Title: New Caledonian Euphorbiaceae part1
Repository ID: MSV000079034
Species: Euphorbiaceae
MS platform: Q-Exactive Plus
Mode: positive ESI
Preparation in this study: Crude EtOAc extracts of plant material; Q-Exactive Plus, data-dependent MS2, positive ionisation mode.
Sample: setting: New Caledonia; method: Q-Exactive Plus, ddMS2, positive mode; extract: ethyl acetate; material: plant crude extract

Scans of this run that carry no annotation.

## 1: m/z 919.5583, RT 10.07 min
Peak,Mass,rel_int
1,475.2121,40.0
2,476.2192,18.1
3,519.2443,20.4
4,535.2339,40.3
5,547.2347,53.6
6,548.2430,24.6
7,549.2505,69.9
8,575.2275,19.4
9,579.2638,28.1
10,581.2409,26.4
11,593.2371,18.6
12,607.2568,64.1
13,608.2634,100.0
14,609.2682,24.5

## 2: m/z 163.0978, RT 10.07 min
Peak,Mass,rel_int
1,54.0346,80.2
2,80.0375,7.8
3,81.0453,65.2
4,95.0608,9.6
5,97.0765,6.5
6,113.9639,11.5
7,121.0638,8.5
8,122.0715,95.4
9,136.0871,56.7
10,163.0979,100.0

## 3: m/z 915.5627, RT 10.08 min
Peak,Mass,rel_int
1,475.2115,14.5
2,531.2401,67.5
3,532.2439,20.8
4,535.2346,14.3
5,549.2504,100.0
6,550.2530,20.1
7,577.2452,96.5
8,578.2478,20.6
9,591.2605,43.9
10,592.2663,19.1
11,608.2630,38.1
12,609.2708,74.8
13,610.2747,14.0
14,637.2664,33.6

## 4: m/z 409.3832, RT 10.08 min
Peak,Mass,rel_int
1,69.0706,18.2
2,81.0705,50.5
3,95.0860,100.0
4,107.0859,25.1
5,109.1015,69.1
6,111.1171,14.5
7,121.1014,41.8
8,123.1170,35.1
9,133.1013,14.4
10,135.1170,29.2
11,137.1326,82.4
12,149.1326,31.4
13,161.1323,15.9
14,163.1485,14.7

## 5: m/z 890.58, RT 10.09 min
Peak,Mass,rel_int
1,504.2486,71.2
2,505.2522,65.4
3,532.2432,82.4
4,533.2462,81.0
5,549.2478,41.3
6,550.2533,99.1
7,551.2573,100.0
8,552.2623,35.7
9,560.2370,51.2
10,561.2406,49.4
11,592.2637,43.4
12,593.2668,53.1
13,610.2737,70.2
14,611.2770,81.7

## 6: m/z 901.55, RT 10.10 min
Peak,Mass,rel_int
1,489.1880,7.3
2,491.1995,8.5
3,517.2283,6.8
4,519.2429,14.1
5,529.2244,10.5
6,535.2372,9.7
7,563.2296,100.0
8,564.2332,22.8
9,565.2465,9.5
10,581.2397,7.7
11,595.2567,13.9
12,622.2425,12.1
13,623.2500,52.2
14,624.2533,11.8

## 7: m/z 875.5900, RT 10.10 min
Peak,Mass,rel_int
1,460.2220,8.7
2,461.2260,12.7
3,462.2309,10.7
4,521.2446,5.0
5,533.2549,13.6
6,534.2581,51.1
7,535.2615,78.6
8,536.2645,54.8
9,537.2672,9.7
10,593.2733,14.7
11,594.2776,60.3
12,595.2816,100.0
13,596.2848,76.2
14,597.2899,13.7

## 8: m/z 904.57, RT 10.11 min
Peak,Mass,rel_int
1,459.2191,56.0
2,460.2241,52.4
3,519.2426,74.0
4,520.2464,57.0
5,531.2407,70.9
6,532.2440,43.7
7,533.2571,70.3
8,537.2529,69.8
9,565.2434,100.0
10,566.2485,52.3
11,592.2683,88.2
12,593.2652,58.2
13,597.2718,51.1
14,625.2646,50.5

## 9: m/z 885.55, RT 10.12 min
Peak,Mass,rel_int
1,475.2104,20.4
2,501.2324,13.0
3,503.2485,36.2
4,519.2448,11.1
5,531.2399,9.3
6,534.2254,8.9
7,535.2302,14.9
8,547.2345,100.0
9,548.2397,21.4
10,549.2506,36.7
11,575.2297,10.2
12,579.2639,12.9
13,607.2557,36.9
14,608.2626,34.7

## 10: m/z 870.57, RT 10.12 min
Peak,Mass,rel_int
1,459.2181,14.8
2,460.2249,6.1
3,519.2394,7.3
4,531.2403,4.2
5,533.2555,100.0
6,592.2687,35.1
7,593.2765,100.0

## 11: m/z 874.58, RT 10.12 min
Peak,Mass,rel_int
1,459.2177,5.1
2,460.2220,12.2
3,461.2260,13.3
4,462.2342,8.0
5,520.2430,5.1
6,533.2554,31.2
7,534.2583,86.6
8,535.2615,82.1
9,536.2648,19.7
10,592.2678,6.6
11,593.2737,41.0
12,594.2784,100.0
13,595.2822,98.9
14,596.2849,25.8

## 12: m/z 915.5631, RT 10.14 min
Peak,Mass,rel_int
1,475.2113,15.4
2,531.2399,44.4
3,535.2349,16.6
4,548.2412,13.2
5,549.2507,100.0
6,550.2536,22.1
7,577.2454,98.6
8,578.2490,23.6
9,591.2606,31.5
10,592.2659,12.5
11,608.2638,35.1
12,609.2707,76.2
13,610.2750,16.6
14,637.2657,32.8

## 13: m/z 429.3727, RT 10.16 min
Peak,Mass,rel_int
1,57.0706,17.7
2,71.0862,13.7
3,85.1016,7.9
4,95.0858,7.4
5,149.0961,9.3
6,163.1118,15.1
7,164.0837,8.9
8,165.0911,100.0
9,166.0943,5.9
10,177.0911,13.5
11,191.1068,12.8
12,205.1225,14.0
13,311.2943,9.3
14,415.1485,10.1

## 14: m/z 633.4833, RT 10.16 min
Peak,Mass,rel_int
1,95.0859,4.1
2,147.0415,16.6
3,204.1120,78.4
4,205.1160,14.0
5,367.1888,15.5
6,451.3535,10.1
7,452.3564,4.1
8,459.2161,3.9
9,575.2646,3.5
10,633.4860,100.0

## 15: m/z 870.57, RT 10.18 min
Peak,Mass,rel_int
1,459.2184,15.0
2,460.2251,6.6
3,492.2532,4.0
4,519.2399,7.9
5,531.2409,4.4
6,533.2560,100.0
7,592.2692,35.4
8,593.2770,99.8

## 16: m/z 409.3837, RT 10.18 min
Peak,Mass,rel_int
1,69.0707,22.1
2,81.0705,44.4
3,95.0861,94.6
4,107.0861,24.0
5,109.1016,100.0
6,121.1016,27.4
7,123.1171,42.9
8,135.1170,31.4
9,137.1328,51.3
10,147.1168,17.7
11,149.1327,33.6
12,161.1326,18.7
13,203.1799,19.5
14,205.1952,22.4

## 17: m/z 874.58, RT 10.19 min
Peak,Mass,rel_int
1,460.2220,11.3
2,461.2267,15.0
3,462.2331,8.1
4,493.2541,4.4
5,521.2465,5.1
6,533.2550,28.3
7,534.2582,85.8
8,535.2614,86.2
9,536.2650,19.9
10,592.2675,6.1
11,593.2738,39.0
12,594.2783,100.0
13,595.2823,94.7
14,596.2851,27.8

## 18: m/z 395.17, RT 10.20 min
Peak,Mass,rel_int
1,81.0704,4.9
2,95.0862,4.6
3,98.0967,100.0
4,145.1013,4.1
5,182.1539,14.4
6,311.1170,52.5
7,312.1206,6.1

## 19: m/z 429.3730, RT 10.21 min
Peak,Mass,rel_int
1,57.0706,15.2
2,71.0861,10.8
3,81.0704,5.6
4,85.1017,7.0
5,95.0858,7.9
6,149.0962,9.9
7,163.1118,14.7
8,164.0830,9.4
9,165.0909,100.0
10,175.1115,5.4
11,177.0908,12.6
12,191.1063,11.0
13,205.1223,13.6
14,311.2946,9.4

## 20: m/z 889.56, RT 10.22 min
Peak,Mass,rel_int
1,503.2451,10.7
2,504.2494,13.3
3,531.2388,12.0
4,532.2432,18.8
5,549.2491,15.1
6,550.2555,28.1
7,551.2280,100.0
8,552.2318,21.0
9,560.2370,13.6
10,592.2635,12.6
11,609.2707,13.4
12,610.2625,31.2
13,611.2500,71.2
14,612.2538,16.1

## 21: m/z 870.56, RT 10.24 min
Peak,Mass,rel_int
1,459.2172,15.5
2,460.2240,6.6
3,519.2383,8.3
4,531.2391,5.6
5,532.2454,4.8
6,533.2545,99.2
7,592.2675,36.8
8,593.2755,100.0

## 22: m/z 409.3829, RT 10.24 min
Peak,Mass,rel_int
1,69.0703,17.8
2,81.0703,54.4
3,95.0858,100.0
4,107.0856,23.0
5,109.1013,79.8
6,121.1011,30.6
7,123.1168,39.0
8,133.1013,14.9
9,135.1167,29.3
10,137.1323,58.5
11,147.1166,17.4
12,149.1324,27.0
13,163.1478,18.4
14,191.1792,15.8

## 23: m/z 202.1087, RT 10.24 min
Peak,Mass,rel_int
1,93.0451,5.4
2,120.0557,17.0
3,121.0637,5.3
4,134.0713,4.8
5,161.0820,100.0
6,162.0874,5.8
7,179.0925,6.1
8,202.1085,13.4

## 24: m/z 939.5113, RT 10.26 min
Peak,Mass,rel_int
1,497.1824,61.5
2,501.1766,30.6
3,529.1694,60.9
4,537.1768,36.8
5,539.1923,100.0
6,540.1973,32.0
7,554.2238,38.6
8,556.1949,36.9
9,557.2025,48.7
10,574.2053,87.5
11,583.1819,61.4
12,643.2040,81.4
13,659.3602,31.9
14,683.3578,43.0

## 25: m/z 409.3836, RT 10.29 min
Peak,Mass,rel_int
1,69.0707,16.4
2,81.0707,56.5
3,93.0705,11.4
4,95.0863,100.0
5,107.0862,22.9
6,109.1019,60.4
7,121.1018,25.6
8,123.1173,32.8
9,135.1175,22.0
10,137.1329,65.0
11,149.1329,32.5
12,163.1487,16.8
13,191.1803,12.0
14,231.2116,10.9

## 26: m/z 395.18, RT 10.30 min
Peak,Mass,rel_int
1,98.0971,100.0
2,99.1002,4.2
3,145.1015,4.4
4,182.1545,17.1
5,311.1180,54.2
6,312.1209,5.5

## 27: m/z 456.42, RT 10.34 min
Peak,Mass,rel_int
1,60.0452,13.2
2,69.0705,9.8
3,81.0705,31.2
4,83.0862,8.6
5,95.0860,27.6
6,107.0860,12.3
7,109.1015,35.5
8,121.1014,13.1
9,123.1171,13.2
10,135.1169,13.0
11,147.1169,8.4
12,149.1326,9.9
13,161.1329,8.4
14,456.4206,100.0

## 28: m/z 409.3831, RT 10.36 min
Peak,Mass,rel_int
1,69.0705,20.0
2,81.0703,63.3
3,83.0857,14.1
4,95.0858,100.0
5,107.0857,27.0
6,109.1014,70.8
7,121.1011,29.6
8,123.1168,34.3
9,135.1167,30.8
10,137.1324,65.5
11,149.1324,31.6
12,163.1483,19.2
13,191.1790,14.5
14,257.1898,36.4

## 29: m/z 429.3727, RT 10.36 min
Peak,Mass,rel_int
1,57.0706,16.9
2,71.0860,13.5
3,81.0702,10.3
4,85.1016,9.7
5,95.0858,10.6
6,149.0959,10.7
7,163.1116,16.4
8,164.0831,8.2
9,165.0908,100.0
10,175.1116,6.5
11,177.0907,11.8
12,191.1065,13.4
13,205.1220,12.1
14,311.2939,14.7

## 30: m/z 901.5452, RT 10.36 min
Peak,Mass,rel_int
1,69.0703,5.4
2,489.1885,6.1
3,535.2323,12.3
4,545.2167,14.9
5,546.2180,4.8
6,547.2348,6.7
7,563.2281,100.0
8,564.2307,18.8
9,595.2540,10.7
10,605.2379,22.0
11,606.2423,6.2
12,622.2415,12.5
13,623.2479,28.3
14,624.2516,6.3

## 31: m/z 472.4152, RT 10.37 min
Peak,Mass,rel_int
1,58.0293,18.8
2,60.0450,12.5
3,71.0861,11.5
4,81.0702,27.7
5,95.0857,16.8
6,107.0859,10.3
7,109.1013,13.7
8,123.1166,11.0
9,147.1166,10.9
10,159.1168,13.5
11,395.3669,14.3
12,454.4047,95.4
13,455.4069,23.7
14,472.4149,100.0

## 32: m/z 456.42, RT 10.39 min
Peak,Mass,rel_int
1,60.0450,13.1
2,69.0704,7.0
3,70.0655,7.1
4,81.0703,27.0
5,93.0702,6.5
6,95.0858,16.8
7,107.0857,7.5
8,109.1013,17.7
9,121.1011,8.7
10,123.1166,7.6
11,135.1167,6.7
12,137.1325,5.2
13,149.1321,5.7
14,456.4200,100.0

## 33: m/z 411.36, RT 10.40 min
Peak,Mass,rel_int
1,207.1741,5.9
2,257.1895,100.0
3,258.1930,33.8
4,395.3303,28.4
5,396.3337,16.3

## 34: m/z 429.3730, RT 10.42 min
Peak,Mass,rel_int
1,57.0705,16.7
2,64.0133,16.2
3,71.0861,13.5
4,81.0702,7.7
5,85.1017,9.0
6,95.0856,7.5
7,149.0961,10.9
8,163.1116,18.5
9,164.0832,8.7
10,165.0908,100.0
11,177.0909,13.4
12,191.1062,13.9
13,205.1225,10.6
14,311.2950,12.8

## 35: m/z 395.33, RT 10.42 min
Peak,Mass,rel_int
1,98.0967,37.3
2,182.1539,6.0
3,257.1896,100.0
4,258.1930,11.4
5,311.1169,17.5

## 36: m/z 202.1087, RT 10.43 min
Peak,Mass,rel_int
1,93.0450,4.6
2,120.0557,13.3
3,161.0820,100.0
4,162.0864,4.9
5,179.0923,4.8
6,202.1088,10.2

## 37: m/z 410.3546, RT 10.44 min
Peak,Mass,rel_int
1,81.0704,4.3
2,95.0860,7.5
3,109.1015,4.6
4,207.1743,6.2
5,257.1899,100.0
6,258.1937,12.9
7,395.3309,31.6
8,396.3334,5.6

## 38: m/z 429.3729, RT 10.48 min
Peak,Mass,rel_int
1,57.0705,17.9
2,69.0704,6.3
3,71.0860,15.1
4,81.0703,5.7
5,85.1017,7.2
6,95.0857,7.2
7,149.0961,10.9
8,163.1115,13.8
9,164.0832,11.0
10,165.0909,100.0
11,177.0907,10.5
12,191.1065,11.4
13,205.1222,13.4
14,311.2947,17.3

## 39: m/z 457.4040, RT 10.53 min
Peak,Mass,rel_int
1,69.0704,27.8
2,81.0703,32.1
3,95.0858,71.5
4,97.1013,14.6
5,107.0858,23.2
6,109.1013,100.0
7,111.1169,14.9
8,121.1013,38.0
9,123.1168,40.5
10,135.1166,25.9
11,137.1322,20.9
12,149.1324,21.0
13,163.1478,18.0
14,177.1634,15.3

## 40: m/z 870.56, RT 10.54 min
Peak,Mass,rel_int
1,459.2179,16.1
2,460.2248,7.2
3,519.2388,8.2
4,531.2397,5.8
5,532.2458,4.7
6,533.2552,100.0
7,592.2682,34.4
8,593.2761,61.6

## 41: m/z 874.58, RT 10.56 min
Peak,Mass,rel_int
1,460.2220,16.3
2,461.2260,16.3
3,462.2341,9.4
4,520.2430,6.2
5,521.2481,7.0
6,533.2552,34.3
7,534.2585,100.0
8,535.2618,96.3
9,536.2651,21.8
10,592.2683,8.1
11,593.2734,37.1
12,594.2781,83.7
13,595.2823,71.1
14,596.2853,20.4

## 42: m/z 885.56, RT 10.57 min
Peak,Mass,rel_int
1,69.0707,7.3
2,475.2007,7.2
3,501.2328,10.1
4,503.2423,7.7
5,519.2455,11.0
6,535.2332,7.3
7,546.2267,16.0
8,547.2349,100.0
9,548.2401,23.6
10,549.2517,14.4
11,575.2289,8.0
12,579.2244,6.6
13,607.2559,32.0
14,608.2628,16.1

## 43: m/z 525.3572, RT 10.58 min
Peak,Mass,rel_int
1,507.3466,100.0
2,508.3496,21.2
3,525.3571,74.5

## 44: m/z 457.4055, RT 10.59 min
Peak,Mass,rel_int
1,69.0707,26.2
2,81.0706,30.9
3,95.0862,77.7
4,107.0861,29.9
5,109.1018,100.0
6,121.1018,33.8
7,123.1174,36.0
8,135.1174,32.8
9,137.1329,16.5
10,147.1172,18.7
11,149.1329,25.3
12,163.1490,16.1
13,191.1802,16.5
14,203.1798,23.4

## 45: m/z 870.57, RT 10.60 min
Peak,Mass,rel_int
1,459.2193,15.7
2,460.2262,6.4
3,519.2407,7.8
4,531.2415,4.3
5,532.2479,4.1
6,533.2568,100.0
7,592.2701,34.9
8,593.2779,60.6

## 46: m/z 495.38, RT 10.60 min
Peak,Mass,rel_int
1,81.0707,5.7
2,95.0861,4.1
3,308.8098,4.5
4,318.7928,20.6
5,336.8044,19.6
6,453.4216,5.5
7,477.3775,80.4
8,478.3803,22.3
9,495.3736,100.0

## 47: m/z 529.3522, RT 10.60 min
Peak,Mass,rel_int
1,58.0660,7.8
2,313.2152,7.9
3,371.2572,10.9
4,396.2686,8.3
5,411.2511,55.4
6,412.2596,100.0
7,413.2646,16.5
8,443.2786,9.6
9,463.3201,19.1
10,464.3269,20.2
11,467.3144,11.8
12,481.3364,15.6
13,482.3388,20.9
14,529.3515,15.3

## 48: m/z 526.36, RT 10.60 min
Peak,Mass,rel_int
1,410.2441,4.7
2,507.3464,100.0
3,508.3499,93.8
4,509.3538,13.9
5,526.3605,75.9

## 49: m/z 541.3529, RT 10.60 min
Peak,Mass,rel_int
1,63.9020,11.0
2,253.1955,9.1
3,371.2206,4.2
4,394.2870,3.4
5,410.2455,3.2
6,459.3253,40.8
7,460.3270,8.4
8,477.3356,56.9
9,478.3392,13.7
10,495.3462,9.2
11,496.3521,2.9
12,523.3416,49.6
13,524.3455,11.3
14,541.3520,100.0

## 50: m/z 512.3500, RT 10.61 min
Peak,Mass,rel_int
1,261.1832,16.4
2,475.3199,14.9
3,476.3232,8.1
4,477.3344,6.2
5,493.3300,100.0
6,494.3335,58.6
7,495.3444,26.6
8,512.3435,63.0

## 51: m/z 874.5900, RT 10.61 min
Peak,Mass,rel_int
1,459.2191,6.0
2,460.2231,15.8
3,461.2277,15.5
4,462.2346,9.1
5,521.2465,6.3
6,533.2565,35.6
7,534.2595,100.0
8,535.2628,94.1
9,536.2654,21.0
10,592.2697,6.3
11,593.2744,39.4
12,594.2791,78.9
13,595.2833,70.6
14,596.2863,16.6

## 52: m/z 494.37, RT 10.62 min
Peak,Mass,rel_int
1,308.8105,1.1
2,318.7940,4.0
3,336.8038,4.2
4,477.3787,21.2
5,494.3716,100.0

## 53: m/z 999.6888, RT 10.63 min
Peak,Mass,rel_int
1,493.3284,21.7
2,511.3396,100.0
3,512.3428,15.0

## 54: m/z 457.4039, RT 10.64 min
Peak,Mass,rel_int
1,69.0704,21.5
2,81.0703,30.7
3,95.0858,82.2
4,107.0856,33.5
5,109.1013,100.0
6,121.1012,31.7
7,123.1168,39.4
8,135.1167,34.8
9,137.1322,18.7
10,147.1166,18.1
11,149.1323,26.2
12,191.1792,19.1
13,203.1792,32.1
14,205.1948,25.6

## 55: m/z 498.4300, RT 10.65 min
Peak,Mass,rel_int
1,81.0703,6.6
2,95.0855,8.4
3,109.1012,12.2
4,121.1014,8.9
5,123.1168,9.2
6,159.1165,10.7
7,173.1326,7.7
8,229.1948,68.6
9,230.1985,7.0
10,231.2108,7.2
11,243.2105,15.2
12,481.3290,9.1
13,481.4034,21.2
14,498.4301,100.0

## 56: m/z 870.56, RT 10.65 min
Peak,Mass,rel_int
1,459.2172,16.2
2,460.2239,6.5
3,492.2519,4.1
4,519.2382,8.3
5,531.2389,4.8
6,532.2453,4.3
7,533.2543,100.0
8,592.2674,34.9
9,593.2752,59.9

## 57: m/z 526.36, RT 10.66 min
Peak,Mass,rel_int
1,410.2426,4.1
2,507.3446,100.0
3,508.3476,88.8
4,509.3528,12.6
5,526.3584,72.3

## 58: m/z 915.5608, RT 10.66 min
Peak,Mass,rel_int
1,475.2104,12.3
2,531.2394,30.2
3,535.2338,13.7
4,548.2421,11.0
5,549.2496,100.0
6,550.2531,22.2
7,577.2440,64.5
8,578.2478,14.2
9,591.2603,25.6
10,592.2670,10.5
11,608.2626,28.3
12,609.2699,66.1
13,610.2719,14.1
14,637.2650,27.5

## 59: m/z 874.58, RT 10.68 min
Peak,Mass,rel_int
1,459.2168,5.9
2,460.2209,16.6
3,461.2256,16.8
4,462.2324,9.0
5,521.2460,6.8
6,533.2540,33.0
7,534.2573,100.0
8,535.2605,93.3
9,536.2635,21.4
10,592.2665,7.0
11,593.2720,37.5
12,594.2766,79.1
13,595.2808,67.3
14,596.2836,16.3

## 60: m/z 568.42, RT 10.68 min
Peak,Mass,rel_int
1,69.0705,46.6
2,81.0703,58.5
3,93.0702,47.2
4,95.0858,66.6
5,105.0701,43.8
6,107.0857,57.2
7,109.1013,100.0
8,119.0855,67.8
9,121.1013,57.5
10,133.1012,48.9
11,145.1010,49.7
12,157.1012,58.3
13,159.1165,43.1
14,205.1587,53.7
